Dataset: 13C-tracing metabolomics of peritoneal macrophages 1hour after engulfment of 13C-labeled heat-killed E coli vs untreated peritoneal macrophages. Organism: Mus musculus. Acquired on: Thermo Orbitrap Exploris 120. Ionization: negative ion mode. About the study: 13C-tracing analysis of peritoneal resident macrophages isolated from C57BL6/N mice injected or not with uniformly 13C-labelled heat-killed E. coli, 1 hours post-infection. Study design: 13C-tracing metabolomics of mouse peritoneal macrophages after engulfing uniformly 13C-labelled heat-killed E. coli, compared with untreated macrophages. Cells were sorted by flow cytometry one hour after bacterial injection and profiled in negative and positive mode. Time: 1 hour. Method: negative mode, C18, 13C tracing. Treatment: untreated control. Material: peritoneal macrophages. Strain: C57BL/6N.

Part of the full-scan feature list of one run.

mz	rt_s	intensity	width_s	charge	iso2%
145.963	1	2.8e6	2	-	-
202.079	1	1.8e6	13	-	-
141.017	2	1.5e6	2	-	-
234.976	2	1.6e6	6	-	-
116.929	3	1.8e6	2	-	-
145.963	4	2.7e6	1	-	-
116.929	4	1.7e6	2	-	-
116.929	4	1.8e6	2	-	-
141.017	4	1.4e6	3	-	-
145.963	6	2.7e6	1	-	-
141.017	7	1.5e6	3	-	-
116.929	8	1.7e6	4	-	-
116.929	10	1.8e6	3	-	-
141.017	11	1.4e6	2	-	-
234.976	11	1.4e6	6	-	-
145.963	12	2.7e6	7	-	-
141.017	13	1.4e6	2	-	-
116.929	14	1.8e6	2	-	-
234.976	17	1.4e6	8	-	-
116.929	17	1.7e6	3	-	-
141.017	18	1.5e6	4	-	-
145.963	18	2.7e6	6	-	-
116.929	21	1.7e6	2	-	-
141.017	21	1.4e6	2	-	-
145.963	23	2.7e6	1	-	-
116.929	23	1.8e6	2	-	-
141.017	23	1.5e6	2	-	-
202.079	23	1.7e6	4	-	-
116.929	26	1.7e6	2	-	-
116.929	27	1.7e6	2	-	-
141.017	27	1.4e6	2	-	-
234.976	27	1.4e6	4	-	-
145.963	27	2.7e6	2	-	-
202.079	27	1.7e6	2	-	-
141.017	29	1.4e6	2	-	-
116.929	30	2.1e6	3	-	-
234.976	30	1.4e6	4	-	-
344.006	30	2.0e6	1	1	-
96.960	30	1.0e6	1	-	-
348.998	30	2.7e6	2	1	14
347.003	31	7.5e6	2	-	-
145.963	31	3.2e6	6	-	-
164.012	31	2.6e7	2	2	-
329.030	31	2.5e7	2	1	1
348.001	31	8.7e6	4	1	3
351.012	31	1.1e6	2	1	-
217.003	31	2.0e6	3	-	-
141.017	31	1.2e6	2	-	-
427.007	32	1.4e6	1	1	-
78.959	33	3.2e6	1	-	-
389.060	33	1.7e6	2	1	-
96.970	33	4.9e7	1	1	-
291.083	33	1.6e7	2	1	2
133.014	33	4.9e6	2	1	4
174.041	33	4.2e6	2	1	-
191.020	33	3.9e6	1	1	5
259.022	33	3.6e6	3	1	2
78.959	33	9.5e6	1	-	-
184.986	33	4.1e6	2	1	-
168.991	33	1.4e6	2	-	-
96.970	33	8.5e7	1	1	1
196.895	33	6.7e6	3	-	-
146.046	33	6.2e6	2	1	3
132.030	33	4.6e6	2	1	3
170.833	33	3.6e6	2	1	55
135.030	33	2.9e6	1	1	4
168.836	33	2.4e6	1	-	-
323.029	33	2.2e6	2	1	-
324.094	33	2.0e6	2	1	-
229.012	33	1.2e6	2	1	-
132.946	34	2.6e7	1	-	-
194.946	34	2.1e7	2	-	-
176.936	34	1.6e7	2	-	-
134.943	34	9.0e6	2	-	-
343.995	34	4.4e6	2	1	2
292.924	34	3.7e6	2	-	-
135.895	34	1.2e6	4	1	-
174.947	34	1.2e6	2	-	-
96.970	34	9.6e7	1	1	1
159.965	34	6.7e6	1	-	-
128.035	34	6.6e6	1	1	-
163.840	34	1.3e6	2	-	-
165.837	34	1.2e6	2	-	-
306.077	34	1.5e7	2	1	5
89.024	34	8.7e6	1	1	-
300.040	34	1.6e6	1	1	5
404.053	34	9.8e5	2	1	-
134.895	34	1.1e7	4	-	-
175.025	34	4.2e6	2	1	-
136.892	34	3.5e6	4	-	-
159.965	34	2.9e6	1	-	-
89.024	35	9.5e6	3	-	-
166.018	35	2.3e6	2	-	-
133.992	35	1.3e6	1	-	-
140.012	35	9.8e5	2	-	-
78.959	35	3.0e6	2	-	-
132.030	35	1.3e6	1	-	-
444.033	35	1.9e6	1	1	-
346.056	36	1.1e7	1	1	1
471.071	36	1.6e6	1	1	-
221.984	36	1.5e6	2	-	-
249.022	36	3.7e6	1	1	9
145.062	36	1.4e6	2	1	-
271.004	36	1.0e6	2	-	-
237.091	37	4.0e7	1	1	4
124.007	37	2.8e7	1	1	5
362.106	37	6.1e6	1	1	8
335.069	37	2.2e6	1	1	6
197.032	37	2.1e6	1	-	-
215.033	37	3.7e6	1	1	31
179.056	37	2.8e6	2	1	-
417.155	37	1.7e6	1	1	-
235.974	37	1.0e6	3	-	-
273.098	38	1.1e7	1	-	-
259.119	38	6.2e6	1	1	-
226.996	38	5.6e6	1	-	-
215.092	38	5.1e6	1	1	-
257.103	38	4.4e6	1	-	-
187.098	38	3.9e6	1	-	-
103.040	38	3.5e6	1	-	-
273.134	38	3.0e6	1	-	-
130.087	38	2.7e6	1	-	-
229.108	38	2.7e6	1	-	-
287.114	38	2.6e6	2	-	-
315.145	38	2.6e6	1	1	-
245.103	38	2.5e6	1	-	-
271.119	38	2.4e6	1	-	-
203.092	38	2.3e6	1	-	-
301.129	38	2.3e6	2	1	-
241.108	38	2.3e6	1	-	-
243.124	38	2.2e6	1	-	-
227.093	38	2.2e6	1	-	-
215.129	38	2.0e6	1	-	-
185.082	38	1.8e6	1	-	-
255.088	38	1.8e6	1	-	-
201.113	38	1.8e6	1	-	-
289.129	38	1.7e6	2	-	-
261.134	38	1.7e6	1	-	-
299.114	38	1.7e6	1	-	-
199.098	38	1.6e6	1	-	-
287.150	38	1.6e6	1	-	-
121.030	38	1.6e6	1	-	-
331.140	38	1.6e6	1	-	-
313.129	38	1.5e6	1	-	-
285.134	38	1.5e6	1	-	-
257.139	38	1.5e6	1	-	-
317.124	38	1.4e6	1	-	-
87.009	38	1.4e6	1	-	-
275.114	38	1.4e6	1	-	-
231.087	38	1.4e6	1	1	-
343.140	38	1.4e6	1	-	-
243.087	38	1.4e6	1	-	-
329.124	38	1.3e6	1	-	-
213.077	38	1.3e6	1	-	-
299.150	38	1.3e6	1	-	-
357.155	38	1.3e6	1	-	-
213.113	38	1.2e6	1	-	-
180.067	38	1.2e6	1	-	-
329.161	38	1.2e6	1	-	-
345.155	38	1.2e6	1	-	-
315.109	38	1.2e6	1	-	-
229.144	38	1.2e6	1	-	-
375.166	38	1.2e6	1	-	-
157.087	38	1.2e6	1	-	-
269.103	38	1.1e6	1	-	-
255.124	38	1.1e6	1	-	-
283.119	38	1.0e6	1	-	-
217.108	38	1.0e6	2	-	-
359.135	38	1.0e6	1	-	-
159.103	38	1.0e6	1	-	-
303.109	38	1.0e6	1	-	-
141.017	38	3.5e7	1	-	-
171.103	38	5.9e6	1	1	-
173.009	38	3.3e6	1	-	-
160.936	38	2.3e6	1	-	-
168.989	38	2.0e6	1	-	-
134.047	38	1.3e6	1	-	-
99.009	38	1.2e6	1	-	-
212.979	38	1.2e6	1	-	-
178.973	38	1.1e6	3	-	-
100.934	38	1.0e6	6	-	-
282.958	39	1.2e6	4	-	-
181.072	39	1.0e6	3	-	-
116.972	39	1.2e6	4	-	-
331.000	39	1.8e6	4	1	-
209.004	39	1.5e6	4	-	-
223.020	40	1.4e7	2	1	1
633.036	40	1.7e6	2	1	-
537.017	40	1.2e6	2	1	-
141.017	40	1.1e8	1	1	1
305.023	40	2.4e7	3	1	1
387.026	40	1.7e7	3	1	2
127.001	40	1.3e7	5	1	1
345.016	40	1.0e7	4	1	2
469.029	40	9.4e6	2	1	3
263.013	40	6.4e6	5	1	-
427.019	40	6.0e6	4	1	3
551.032	40	4.3e6	2	1	4
291.008	40	4.3e6	3	1	-
373.010	40	4.1e6	3	1	-
